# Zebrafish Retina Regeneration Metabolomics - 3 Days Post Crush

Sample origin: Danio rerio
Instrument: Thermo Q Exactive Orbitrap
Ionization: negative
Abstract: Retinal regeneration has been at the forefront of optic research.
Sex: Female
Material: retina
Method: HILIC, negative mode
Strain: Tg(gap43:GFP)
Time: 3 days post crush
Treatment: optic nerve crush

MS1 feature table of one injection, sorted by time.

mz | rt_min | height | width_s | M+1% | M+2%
84.008 | 1.16 | 8.8e5 | 5 | - | -
196.020 | 1.16 | 7.4e5 | 20 | - | -
119.946 | 1.16 | 6.4e5 | 16 | - | -
253.012 | 1.16 | 5.0e5 | 15 | - | -
114.029 | 1.16 | 5.0e5 | 5 | - | -
97.028 | 1.16 | 3.6e5 | 12 | - | -
174.887 | 1.16 | 2.8e5 | 12 | - | -
140.011 | 1.16 | 2.0e5 | 10 | - | -
218.013 | 1.16 | 2.0e5 | 16 | - | -
253.936 | 1.16 | 1.7e5 | 18 | - | -
193.023 | 1.16 | 1.4e5 | 16 | - | -
150.889 | 1.16 | 1.4e5 | 8 | - | -
217.031 | 1.16 | 1.1e5 | 10 | - | -
234.063 | 1.18 | 1.3e6 | 10 | 12 | -
80.916 | 1.18 | 1.2e6 | 4 | - | -
99.925 | 1.18 | 6.7e5 | 10 | - | -
254.992 | 1.18 | 5.2e5 | 17 | - | -
321.113 | 1.18 | 5.1e5 | 9 | 21 | -
163.039 | 1.18 | 5.0e5 | 16 | - | -
114.029 | 1.18 | 3.4e5 | 13 | - | -
293.080 | 1.18 | 3.1e5 | 12 | - | -
271.023 | 1.18 | 2.0e5 | 12 | - | -
256.989 | 1.18 | 1.6e5 | 17 | - | -
220.053 | 1.18 | 1.4e5 | 9 | - | -
220.986 | 1.18 | 1.4e5 | 9 | - | -
114.001 | 1.18 | 1.3e5 | 32 | - | -
113.013 | 1.20 | 2.0e6 | 25 | - | -
189.046 | 1.20 | 4.8e5 | 3 | - | -
353.119 | 1.20 | 1.4e5 | 18 | - | -
137.079 | 1.21 | 2.6e5 | 14 | - | -
272.083 | 1.21 | 1.7e5 | 19 | - | -
151.990 | 1.21 | 1.6e5 | 18 | - | -
99.008 | 1.23 | 7.0e5 | 15 | - | -
163.896 | 1.23 | 5.0e5 | 13 | - | -
165.894 | 1.23 | 4.6e5 | 18 | - | -
102.019 | 1.23 | 2.8e5 | 9 | - | -
178.815 | 1.23 | 1.6e5 | 9 | - | -
250.101 | 1.23 | 1.3e5 | 17 | - | -
176.817 | 1.23 | 1.3e5 | 6 | - | -
140.872 | 1.23 | 1.1e5 | 4 | - | -
